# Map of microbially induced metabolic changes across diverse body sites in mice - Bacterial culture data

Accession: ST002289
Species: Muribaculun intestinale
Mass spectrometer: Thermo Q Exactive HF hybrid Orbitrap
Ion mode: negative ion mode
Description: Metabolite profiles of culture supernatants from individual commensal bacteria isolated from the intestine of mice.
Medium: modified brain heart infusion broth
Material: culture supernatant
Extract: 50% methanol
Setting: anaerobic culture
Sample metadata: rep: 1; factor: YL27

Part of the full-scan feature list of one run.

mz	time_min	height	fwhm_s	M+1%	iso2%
247.808	7.61	1.3e5	10	-	-
248.959	7.63	4.4e5	11	-	-
316.946	7.63	2.1e5	11	-	-
180.972	7.64	4.7e5	14	3	1
560.273	7.66	3.0e5	5	27	4
91.003	7.69	4.4e5	14	-	-
187.108	7.73	1.3e6	5	8	1
255.095	7.73	2.2e5	5	9	-
221.092	7.75	2.1e5	4	11	-
291.145	7.75	1.3e5	5	14	-
217.118	7.77	8.2e5	8	9	1
244.129	7.77	1.8e5	5	8	-
231.134	7.78	8.0e5	8	11	1
273.155	7.78	5.3e5	5	12	-
319.161	7.78	2.8e5	5	12	-
489.233	7.82	1.5e5	5	25	3
219.080	7.84	4.6e5	4	8	4
91.003	7.84	4.2e5	6	-	-
344.181	7.84	1.8e5	4	16	-
187.108	7.85	2.3e6	5	8	-
473.205	7.85	6.6e5	5	22	4
255.095	7.85	2.8e5	5	7	-
316.186	7.85	2.0e5	5	14	-
387.112	7.87	3.2e5	5	14	2
259.128	7.92	4.4e5	3	11	-
256.093	7.94	3.0e5	5	10	-
132.867	7.94	1.6e5	11	-	-
270.145	7.97	2.4e5	4	12	-
258.144	7.97	1.7e5	3	11	-
251.102	7.97	1.4e5	4	10	-
302.171	7.97	1.3e5	4	10	-
134.864	7.97	1.2e5	13	-	-
128.035	7.98	2.1e5	5	-	-
173.092	7.99	1.0e6	4	7	-
241.079	7.99	1.4e5	3	-	-
332.181	8.01	2.7e5	3	14	-
186.037	8.03	7.1e5	4	5	1
387.112	8.04	5.6e6	4	14	2
118.050	8.04	3.2e6	4	4	1
460.165	8.04	6.3e5	3	16	2
301.150	8.04	3.0e5	3	14	-
455.100	8.04	2.7e5	4	13	3
330.165	8.04	1.7e5	4	12	-
728.341	8.04	1.6e5	4	35	7
74.024	8.04	1.3e5	4	-	-
259.128	8.05	1.6e6	5	12	1
203.103	8.05	5.6e5	3	8	-
650.385	8.05	5.3e5	4	35	5
88.040	8.05	2.5e5	4	-	-
57.975	8.05	1.2e5	25	-	-
217.118	8.08	1.8e6	5	10	1
285.105	8.08	1.7e5	5	10	-
342.165	8.09	2.1e5	4	15	-
440.249	8.09	1.9e5	4	20	-
235.075	8.09	1.7e5	3	9	-
245.113	8.10	9.0e5	3	11	1
316.150	8.10	1.5e5	4	12	-
185.092	8.10	1.3e5	3	-	-
173.092	8.12	5.4e5	3	6	-
318.165	8.12	4.6e5	3	14	-
288.155	8.12	2.2e5	4	13	-
666.344	8.12	1.6e5	3	29	6
369.212	8.12	1.4e5	3	18	-
506.234	8.13	6.8e5	3	24	-
583.307	8.13	1.4e5	3	-	-
576.232	8.14	2.6e5	3	24	-
88.040	8.14	2.4e5	3	-	-
130.062	8.14	1.7e5	3	-	-
244.129	8.15	1.1e6	5	11	1
258.145	8.15	1.0e6	5	12	1
682.375	8.15	1.7e5	3	28	-
274.139	8.17	1.8e5	3	11	-
104.035	8.19	3.4e6	3	3	1
147.066	8.19	6.2e5	29	6	1
172.022	8.19	5.4e5	3	4	-
231.059	8.19	4.3e5	3	-	-
74.024	8.19	1.8e5	3	-	-
131.046	8.20	1.2e6	4	4	-
245.113	8.20	4.8e5	3	10	-
231.097	8.20	2.0e5	3	8	-
342.165	8.20	1.4e5	3	-	-
199.033	8.20	1.4e5	4	3	-
159.077	8.22	5.8e5	3	-	-
145.061	8.22	2.8e5	3	-	-
304.150	8.22	2.7e5	5	12	-
215.103	8.22	2.1e5	3	-	-
315.166	8.22	1.3e5	5	12	-
203.103	8.23	8.5e5	3	7	-
426.234	8.23	2.6e5	4	20	-
301.150	8.24	4.5e5	3	13	-
288.155	8.24	1.4e5	3	12	-
574.333	8.25	3.6e5	4	31	4
672.334	8.27	3.2e5	4	33	6
655.255	8.27	1.8e5	3	30	-
260.124	8.28	6.3e5	3	11	-
244.129	8.28	2.1e5	3	9	-
442.229	8.29	2.3e5	5	19	-
230.113	8.29	2.0e5	3	7	-
626.295	8.30	4.8e5	3	-	-
160.841	8.30	2.4e5	5	-	-
162.838	8.30	2.4e5	5	-	-
164.038	8.30	1.8e5	3	-	-
189.087	8.32	1.4e6	3	8	-
243.097	8.32	5.1e5	2	-	-
190.928	8.32	4.1e5	4	2	-
146.938	8.32	2.8e5	5	-	-
231.930	8.32	2.3e5	4	-	-
146.045	8.33	1.1e7	3	5	1
128.035	8.33	8.2e5	4	5	-
102.056	8.33	5.4e5	3	-	-
214.032	8.33	3.1e5	3	7	-
558.275	8.33	2.8e5	3	25	-
374.155	8.33	1.4e5	3	15	-
168.027	8.33	1.3e5	3	-	-
219.097	8.34	9.9e5	2	8	-
145.061	8.34	2.7e5	4	4	-
517.213	8.34	1.2e5	3	25	-
345.176	8.35	3.6e5	4	15	-
265.093	8.37	2.5e5	2	12	-
387.187	8.37	2.3e5	3	16	-
201.087	8.37	1.2e5	3	-	-
580.307	8.38	3.8e5	2	-	-
217.082	8.39	5.2e5	3	8	-
175.072	8.39	4.5e5	5	5	-
267.145	8.40	4.4e5	4	12	-
242.113	8.40	2.4e5	3	-	-
499.250	8.40	1.5e5	3	20	-
284.135	8.40	1.4e5	2	-	-
205.082	8.42	3.2e5	4	7	-
247.092	8.42	1.7e5	5	7	-
116.920	8.43	1.9e5	15	-	-
359.156	8.44	3.0e5	3	15	-
256.129	8.45	8.3e5	3	-	-
228.098	8.45	5.8e5	3	10	-
216.098	8.45	4.0e5	2	-	-
364.197	8.47	1.8e6	3	18	-
227.114	8.47	4.8e5	2	10	-
202.082	8.47	1.2e5	3	-	-
267.145	8.48	8.2e5	4	13	-
233.077	8.48	2.1e5	3	9	-
275.087	8.49	2.1e5	2	-	-
286.187	8.50	2.6e5	4	11	-
317.145	8.52	5.7e5	2	13	-
118.924	8.52	1.4e5	17	-	-
132.030	8.53	9.6e5	5	4	-
258.181	8.53	8.3e5	3	12	-
232.093	8.53	2.7e5	3	8	-
303.129	8.53	2.5e5	3	-	-
302.099	8.53	2.2e5	3	-	-
523.322	8.54	1.9e5	4	10	-
354.177	8.54	1.9e5	4	16	-
524.245	8.54	1.8e5	3	-	-
474.182	8.54	1.7e5	3	22	-
171.006	8.56	3.6e5	4	2	-
274.103	8.56	2.1e5	3	-	-
334.124	8.56	1.5e5	3	-	-
134.894	8.56	1.4e5	7	-	-
253.129	8.57	3.0e5	3	10	-
154.061	8.58	3.2e6	4	6	-
444.227	8.58	3.3e5	2	19	-
395.203	8.58	2.5e5	3	17	-
173.104	8.59	1.4e7	3	6	-
131.082	8.59	1.2e6	3	5	-
202.928	8.59	3.9e5	10	-	-
241.091	8.59	3.1e5	3	6	-
158.938	8.59	1.8e5	10	-	-
219.109	8.59	1.3e5	2	-	-
156.077	8.59	1.2e5	3	-	-
483.291	8.60	3.4e5	3	23	-
387.223	8.60	1.8e5	3	16	-
261.071	8.60	1.3e5	3	-	-
244.165	8.62	1.2e6	3	12	-
319.124	8.62	3.9e5	3	-	-
145.098	8.63	5.1e6	3	-	-
89.024	8.63	1.1e6	128	-	-
251.114	8.63	7.3e5	3	-	-
255.109	8.63	2.6e5	3	9	-
345.213	8.63	2.5e5	3	14	-
119.034	8.63	2.1e5	4	4	-
133.050	8.63	2.1e5	5	4	-
300.040	8.63	1.7e5	3	-	-
225.098	8.64	8.4e5	3	9	1
331.197	8.64	1.7e5	3	14	-
264.145	8.64	1.5e5	3	12	-
242.150	8.64	1.4e5	4	11	-
171.946	8.65	2.6e5	7	3	-
241.093	8.66	2.3e5	2	-	-
384.223	8.66	2.0e5	3	19	-
216.134	8.68	2.8e5	3	8	-
246.145	8.69	2.8e5	3	9	-
202.119	8.69	1.9e5	5	-	-
307.150	8.69	1.8e5	4	11	-
245.124	8.69	1.6e5	2	-	-
100.933	8.70	2.4e6	22	-	-
115.920	8.70	2.2e6	9	-	-
158.978	8.70	1.8e6	3	3	14
144.923	8.70	1.3e6	7	1	3
99.925	8.70	4.2e5	9	-	-
101.933	8.70	2.6e5	22	5	-
116.920	8.70	2.3e5	9	6	-
173.925	8.70	2.3e5	5	1	3
159.979	8.70	2.2e5	3	12	-
130.983	8.70	2.1e5	3	12	-
232.129	8.70	1.8e5	3	8	-
145.923	8.70	1.5e5	7	8	-
98.939	8.70	1.2e5	22	-	-
274.139	8.73	2.7e5	2	11	-
96.969	8.76	1.2e7	5	0	1
78.959	8.76	4.4e6	6	-	-
196.894	8.76	2.2e6	3	-	-
231.930	8.76	2.0e6	3	4	3
194.946	8.76	1.1e6	3	-	-
187.941	8.76	4.9e5	3	3	2
176.935	8.76	4.6e5	3	-	-
164.956	8.76	2.5e5	6	-	-
232.931	8.76	2.3e5	3	14	-
142.974	8.76	1.2e5	5	-	-
91.003	8.77	4.5e5	50	-	-
191.019	8.77	2.4e5	5	5	-
197.894	8.77	2.4e5	3	12	2
147.029	8.77	1.9e5	6	4	-
178.883	8.77	1.6e5	3	-	-
126.904	8.79	5.8e5	9	-	-
226.926	8.79	3.1e5	5	2	2
119.034	8.79	2.0e5	8	4	10
145.014	8.79	1.4e5	6	6	-
174.955	8.80	3.4e6	9	3	1
179.055	8.80	3.6e5	7	5	1
146.960	8.80	1.4e5	9	-	-
194.905	8.82	1.2e5	9	-	-
116.928	8.83	7.5e5	92	-	-
201.956	8.92	1.2e5	32	4	-
171.946	8.94	1.7e5	23	-	-
115.920	9.02	2.9e6	87	-	-
100.933	9.04	3.1e6	87	-	-
116.920	9.04	3.2e5	85	-	-
98.939	9.04	1.7e5	77	2	2
91.003	9.09	5.0e5	21	-	-
99.925	9.15	6.1e5	81	11	-
145.923	9.15	2.2e5	93	9	-
118.924	9.16	1.4e5	80	-	-
113.926	9.19	1.6e5	85	-	-
157.900	9.20	1.2e5	51	-	-
101.933	9.25	3.5e5	83	-	-
96.960	10.89	1.4e5	4	-	-
